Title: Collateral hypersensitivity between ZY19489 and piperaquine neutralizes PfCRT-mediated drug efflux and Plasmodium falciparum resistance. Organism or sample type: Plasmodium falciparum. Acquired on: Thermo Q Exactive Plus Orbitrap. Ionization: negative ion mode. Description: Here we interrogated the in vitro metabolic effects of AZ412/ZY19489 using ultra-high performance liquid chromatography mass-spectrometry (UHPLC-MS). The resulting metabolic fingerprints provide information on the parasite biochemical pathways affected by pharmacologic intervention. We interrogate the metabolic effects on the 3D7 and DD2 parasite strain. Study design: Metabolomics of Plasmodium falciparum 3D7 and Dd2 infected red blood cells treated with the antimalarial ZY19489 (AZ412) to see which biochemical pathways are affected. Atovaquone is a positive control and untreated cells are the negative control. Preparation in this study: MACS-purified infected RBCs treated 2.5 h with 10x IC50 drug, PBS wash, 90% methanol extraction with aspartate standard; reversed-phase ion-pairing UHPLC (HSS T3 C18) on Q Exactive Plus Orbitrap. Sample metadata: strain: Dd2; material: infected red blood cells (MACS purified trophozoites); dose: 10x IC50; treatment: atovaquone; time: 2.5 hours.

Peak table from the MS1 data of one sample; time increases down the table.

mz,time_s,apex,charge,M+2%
368.318,1152,6.2e5,1,-
416.228,1152,5.4e5,1,-
329.245,1152,5.1e5,1,-
415.355,1152,2.1e5,1,-
317.201,1152,1.8e5,-,-
346.180,1152,1.0e5,-,-
369.248,1152,8.8e4,-,-
301.186,1152,8.3e4,-,-
251.129,1152,7.5e4,-,-
319.198,1152,7.0e4,-,-
396.204,1152,6.9e4,-,-
567.403,1152,6.7e4,-,-
935.227,1153,3.2e5,1,-
316.169,1153,1.6e5,-,-
444.973,1153,1.4e5,-,-
283.239,1153,8.8e4,-,-
319.203,1153,7.6e4,-,-
420.223,1153,6.8e4,-,-
343.188,1153,6.7e4,-,-
319.216,1154,4.0e5,1,35
254.213,1154,1.8e5,-,-
434.311,1154,1.6e5,-,-
327.266,1154,1.1e5,-,-
346.235,1154,8.1e4,-,-
293.176,1155,2.3e5,-,-
313.166,1155,1.8e5,-,-
318.208,1155,1.4e5,-,-
356.281,1155,8.3e4,-,-
433.314,1155,7.5e4,-,-
346.260,1155,4.8e5,1,-
252.197,1155,3.0e5,1,-
418.316,1155,2.2e5,-,-
423.360,1155,2.1e5,1,-
394.294,1155,1.7e5,-,-
411.240,1155,9.2e4,-,-
364.250,1155,8.7e4,-,-
361.227,1155,8.2e4,-,-
321.255,1155,7.6e4,-,-
398.219,1155,7.3e4,-,-
332.245,1156,5.9e5,1,-
281.176,1156,3.2e5,1,-
395.328,1156,2.2e5,-,-
373.313,1156,1.9e5,-,-
336.195,1156,9.9e4,-,-
526.459,1156,8.6e4,-,-
470.397,1156,7.9e4,-,-
452.358,1156,7.0e4,-,-
309.255,1157,5.9e5,1,-
415.318,1157,4.4e5,1,-
391.274,1157,1.7e5,-,-
541.459,1157,1.5e5,-,-
353.209,1157,1.2e5,-,-
380.209,1158,4.0e5,1,-
384.313,1158,1.2e5,-,-
264.138,1158,1.3e5,-,-
295.156,1158,1.1e5,-,-
278.141,1158,6.5e4,-,-
399.251,1159,3.6e5,-,-
394.224,1159,2.8e5,-,-
330.185,1159,1.7e5,-,-
323.198,1159,1.2e5,-,-
359.212,1159,1.1e5,-,-
688.951,1159,1.1e5,-,-
471.344,1159,1.1e5,-,-
521.360,1159,9.5e4,-,-
302.190,1159,9.3e4,-,-
324.238,1159,8.6e4,-,-
284.151,1159,8.2e4,-,-
388.227,1159,8.2e4,-,-
291.208,1159,8.1e4,-,-
451.318,1159,7.5e4,-,-
293.140,1159,7.5e4,-,-
493.365,1159,7.2e4,-,-
332.183,1159,7.2e4,-,-
520.376,1159,7.0e4,-,-
353.281,1159,4.6e5,1,-
385.235,1159,1.7e5,-,-
275.187,1159,1.2e5,-,-
269.140,1159,1.1e5,-,-
337.222,1159,8.1e4,-,-
355.252,1159,7.5e4,-,-
441.298,1159,7.1e4,-,-
406.243,1159,7.0e4,-,-
578.418,1160,8.7e4,-,-
336.303,1160,2.9e5,-,-
382.308,1160,1.9e5,-,-
525.391,1160,1.6e5,-,-
537.391,1160,1.5e5,-,-
509.396,1160,1.3e5,-,-
320.187,1160,1.3e5,-,-
422.365,1160,9.6e4,-,-
402.250,1160,8.6e4,-,-
382.297,1160,8.2e4,-,-
296.223,1160,7.9e4,-,-
339.302,1161,5.7e5,-,-
314.234,1161,4.8e5,1,-
460.030,1161,4.3e5,-,-
323.235,1161,4.1e5,-,-
316.250,1161,3.4e5,-,-
288.218,1161,3.1e5,-,-
376.235,1161,2.6e5,-,-
391.978,1161,2.4e5,-,-
285.219,1161,2.3e5,-,-
381.248,1161,1.7e5,-,-
320.200,1161,1.6e5,-,-
302.234,1161,1.6e5,-,-
343.225,1161,1.4e5,-,-
444.054,1161,1.3e5,-,-
390.212,1161,1.3e5,-,-
582.486,1161,1.2e5,-,-
304.156,1161,1.2e5,-,-
352.190,1161,1.2e5,-,-
459.033,1161,1.2e5,-,-
446.014,1161,1.1e5,-,-
424.355,1161,1.1e5,-,-
649.456,1161,9.5e4,-,-
303.229,1161,9.3e4,-,-
499.412,1161,8.7e4,-,-
420.276,1161,8.3e4,-,-
279.172,1161,8.3e4,-,-
522.355,1161,8.1e4,-,-
541.386,1161,7.3e4,-,-
299.187,1161,6.8e4,-,-
357.240,1162,6.1e5,1,-
279.208,1162,3.8e5,1,-
372.240,1162,3.4e5,1,-
334.180,1162,1.5e5,-,-
283.203,1162,1.4e5,-,-
333.177,1162,1.2e5,-,-
265.145,1162,1.0e5,-,-
591.402,1162,9.4e4,-,-
393.975,1162,7.8e4,-,-
539.407,1162,7.7e4,-,-
567.402,1162,7.7e4,-,-
435.985,1162,7.0e4,-,-
538.386,1162,6.9e4,-,-
334.203,1162,1.8e5,-,-
361.221,1162,1.2e5,-,-
799.226,1162,1.1e5,-,-
481.402,1162,1.0e5,-,-
596.501,1162,7.7e4,-,-
280.228,1162,6.8e4,-,-
286.203,1163,6.3e5,1,-
311.975,1163,4.8e5,-,-
385.308,1163,3.9e5,1,-
251.177,1163,2.9e5,-,-
362.217,1163,2.6e5,-,-
351.230,1163,2.2e5,-,-
427.354,1163,1.2e5,-,-
577.387,1163,9.8e4,-,-
636.497,1163,8.5e4,-,-
323.271,1163,8.0e4,-,-
427.318,1163,7.5e4,-,-
594.412,1163,6.8e4,-,-
316.177,1163,6.8e4,-,-
375.279,1163,6.6e5,1,35
402.212,1163,6.4e5,1,-
331.180,1163,3.3e5,-,-
401.215,1163,3.1e5,-,-
318.229,1163,1.8e5,-,-
337.214,1163,1.6e5,-,-
377.245,1163,1.6e5,-,-
592.397,1163,1.4e5,-,-
372.220,1163,1.4e5,-,-
387.243,1163,1.1e5,-,-
415.231,1163,1.1e5,-,-
595.397,1163,9.7e4,-,-
266.164,1163,9.2e4,-,-
430.204,1163,9.0e4,-,-
593.382,1163,8.7e4,-,-
607.397,1163,8.0e4,-,-
370.188,1163,7.6e4,-,-
269.176,1163,7.2e4,-,-
358.204,1163,7.0e4,-,-
581.418,1163,7.0e4,-,-
327.193,1163,6.8e4,-,-
330.229,1164,6.6e5,1,-
315.193,1164,3.3e5,-,-
457.402,1164,2.9e5,1,-
381.240,1164,2.6e5,-,-
606.413,1164,1.4e5,-,-
798.724,1164,1.3e5,-,-
378.193,1164,1.2e5,-,-
620.429,1164,9.7e4,-,-
395.365,1164,9.4e4,-,-
467.350,1164,9.3e4,-,-
333.255,1164,8.3e4,-,-
348.195,1164,7.9e4,-,-
429.208,1164,7.5e4,-,-
352.269,1164,6.9e4,-,-
372.251,1164,5.1e5,1,-
309.171,1164,2.0e5,-,-
345.196,1164,1.2e5,-,-
321.255,1164,1.0e5,-,-
473.396,1164,9.5e4,-,-
283.156,1164,8.9e4,-,-
447.287,1164,8.5e4,-,-
484.376,1164,8.4e4,-,-
264.034,1164,7.3e4,-,-
258.208,1165,2.2e5,-,-
652.601,1165,1.2e5,-,-
358.260,1165,8.5e4,-,-
364.261,1165,8.2e4,-,-
296.223,1165,7.4e4,-,-
285.171,1165,6.8e4,-,-
313.250,1166,3.9e5,1,-
423.323,1166,3.7e5,1,-
349.227,1166,2.0e5,-,-
622.517,1166,1.8e5,1,-
360.259,1166,8.8e4,-,-
373.312,1167,2.5e5,-,-
255.172,1167,1.2e5,-,-
645.461,1167,9.9e4,-,-
319.216,1167,9.9e4,-,-
481.285,1167,9.3e4,-,-
317.201,1167,9.0e4,-,-
463.282,1167,7.1e4,-,-
702.519,1167,4.1e5,1,-
411.262,1167,4.0e5,-,-
418.316,1167,3.6e5,1,-
459.270,1167,3.6e5,1,-
315.266,1167,3.3e5,1,-
373.263,1167,2.7e5,1,32
697.540,1167,2.7e5,1,-
386.240,1167,2.4e5,-,-
394.294,1167,1.8e5,-,-
458.274,1167,1.8e5,-,-
413.339,1167,1.8e5,1,-
426.323,1167,1.4e5,-,-
661.565,1167,1.4e5,-,-
482.282,1167,1.2e5,-,-
400.282,1167,1.1e5,-,-
575.418,1167,1.1e5,-,-
310.239,1167,1.0e5,-,-
251.129,1167,9.6e4,-,-
279.161,1167,9.1e4,-,-
456.287,1167,7.7e4,-,-
334.186,1167,7.2e4,-,-
659.476,1168,2.4e5,1,-
337.287,1168,1.2e5,-,-
438.250,1168,8.5e4,-,-
423.360,1168,8.4e4,-,-
428.313,1168,3.0e5,1,-
636.460,1168,2.6e5,1,-
268.228,1168,1.7e5,-,-
332.271,1168,1.6e5,-,-
401.266,1168,1.2e5,-,-
366.248,1168,9.3e4,-,-
625.435,1168,9.0e4,-,-
313.166,1168,7.5e4,-,-
447.330,1168,7.4e4,-,-
726.496,1169,4.0e5,1,-
595.506,1169,3.1e5,1,-
509.360,1169,2.7e5,1,-
623.440,1169,2.1e5,-,-
582.486,1169,2.1e5,1,-
448.327,1169,2.0e5,-,-
277.145,1169,1.9e5,-,-
322.276,1169,1.6e5,-,-
580.397,1169,1.4e5,-,-
546.355,1169,1.3e5,-,-
559.376,1169,1.3e5,-,-
593.418,1169,1.2e5,-,-
539.407,1169,9.4e4,-,-
481.365,1169,9.1e4,-,-
369.247,1169,8.7e4,-,-
435.250,1169,8.5e4,-,-
435.323,1169,8.4e4,-,-
631.482,1169,8.3e4,-,-
526.386,1169,8.2e4,-,-
371.219,1169,7.7e4,-,-
329.198,1169,7.6e4,-,-
464.302,1169,7.5e4,-,-
345.154,1169,7.4e4,-,-
421.235,1169,7.4e4,-,-
305.164,1170,6.3e5,1,30
459.203,1170,6.2e5,1,-
329.209,1170,4.6e5,1,-
346.239,1170,2.6e5,-,-
449.174,1170,2.0e5,-,-
332.183,1170,1.7e5,-,-
552.402,1170,1.7e5,-,-
496.340,1170,1.7e5,-,-
404.245,1170,1.5e5,-,-
690.366,1170,1.4e5,-,-
640.350,1170,1.3e5,-,-
580.434,1170,9.1e4,-,-
293.224,1170,8.7e4,-,-
345.203,1170,8.2e4,-,-
467.230,1170,6.9e4,-,-
625.517,1170,6.7e4,-,-
494.970,1170,3.1e5,-,-
293.188,1171,3.0e5,-,-
353.198,1171,9.6e4,-,-
620.429,1171,8.2e4,-,-
501.250,1171,8.0e4,-,-
316.250,1171,5.3e5,1,-
409.271,1171,3.8e5,1,-
318.172,1171,3.7e5,1,-
333.219,1171,2.2e5,-,-
256.229,1171,1.2e5,-,-
368.292,1171,1.1e5,-,-
633.450,1171,7.4e4,-,-
376.233,1171,6.8e4,-,-
395.221,1171,6.6e4,-,-
389.258,1172,4.4e5,1,31
439.355,1172,3.6e5,1,-
302.234,1172,3.3e5,-,-
382.224,1172,2.5e5,-,-
416.277,1172,1.9e5,-,-
406.224,1172,1.9e5,-,-
276.197,1172,1.8e5,-,-
753.258,1172,1.7e5,-,-
951.258,1172,1.1e5,1,-
400.290,1172,1.1e5,-,-
456.259,1172,1.1e5,-,-
391.225,1172,9.1e4,-,-
738.948,1172,8.7e4,-,-
357.192,1172,7.0e4,-,-
306.208,1172,4.6e5,1,-
250.145,1172,3.6e5,-,-
630.366,1172,1.7e5,-,-
379.224,1172,1.6e5,-,-
499.376,1172,1.5e5,-,-
479.386,1172,1.1e5,-,-
420.223,1172,9.0e4,-,-
483.381,1172,8.7e4,-,-
486.355,1172,8.6e4,-,-
298.239,1172,8.3e4,-,-
298.164,1172,8.1e4,-,-
403.297,1172,7.9e4,-,-
409.235,1172,7.5e4,-,-
499.412,1172,7.3e4,-,-
477.297,1172,7.3e4,-,-
467.313,1172,7.1e4,-,-
461.266,1172,6.9e4,-,-
365.209,1172,6.8e4,-,-
386.219,1172,6.7e4,-,-
322.186,1173,4.4e5,-,-
364.214,1173,4.0e5,1,-
363.230,1173,2.8e5,1,-
395.328,1173,2.5e5,-,-
321.189,1173,2.1e5,-,-
294.219,1173,1.9e5,-,-
346.224,1173,1.8e5,-,-
283.239,1173,1.8e5,-,-
317.224,1173,1.5e5,-,-
279.172,1173,1.3e5,-,-
480.345,1173,1.3e5,-,-
424.235,1173,1.2e5,-,-
369.313,1173,9.9e4,-,-
412.235,1173,9.8e4,-,-
302.190,1173,8.4e4,-,-
320.201,1173,8.3e4,-,-
320.209,1173,7.9e4,-,-
403.190,1173,7.2e4,-,-
360.240,1174,6.6e5,1,-
288.218,1174,4.8e5,-,-
420.240,1174,1.2e5,-,-
482.397,1174,9.0e4,-,-
443.313,1174,6.8e4,-,-
467.350,1174,6.6e4,-,-
449.151,1174,3.8e5,1,-
309.171,1174,1.5e5,-,-
336.195,1174,7.6e4,-,-
509.396,1174,7.0e4,-,-
325.250,1175,4.9e5,1,-
268.156,1175,2.5e5,-,-
301.206,1175,1.3e5,-,-
740.511,1175,1.1e5,-,-
418.293,1175,1.1e5,-,-
406.243,1175,9.9e4,-,-
357.248,1175,9.0e4,-,-
537.391,1175,8.2e4,-,-
348.201,1175,8.2e4,-,-
539.407,1175,7.9e4,-,-
378.229,1175,3.2e5,-,-
346.260,1175,2.8e5,-,-
362.218,1175,1.8e5,-,-
349.214,1175,1.5e5,-,-
336.255,1175,8.4e4,-,-
361.221,1175,8.2e4,-,-
647.538,1176,3.0e5,1,-
592.543,1176,2.9e5,1,-
607.506,1176,1.4e5,-,-
633.497,1176,1.2e5,-,-
627.533,1176,1.0e5,-,-
433.335,1176,9.2e4,-,-
374.198,1176,6.7e4,-,-
408.310,1176,4.7e5,1,-
723.566,1176,4.1e5,1,-
609.522,1176,3.0e5,1,-
625.517,1176,3.0e5,-,-
386.328,1176,2.5e5,-,-
431.335,1176,2.5e5,-,-
611.538,1176,1.7e5,1,-
583.506,1176,1.6e5,-,-
663.471,1176,1.5e5,-,-
648.460,1176,1.4e5,-,-
608.538,1176,1.3e5,-,-
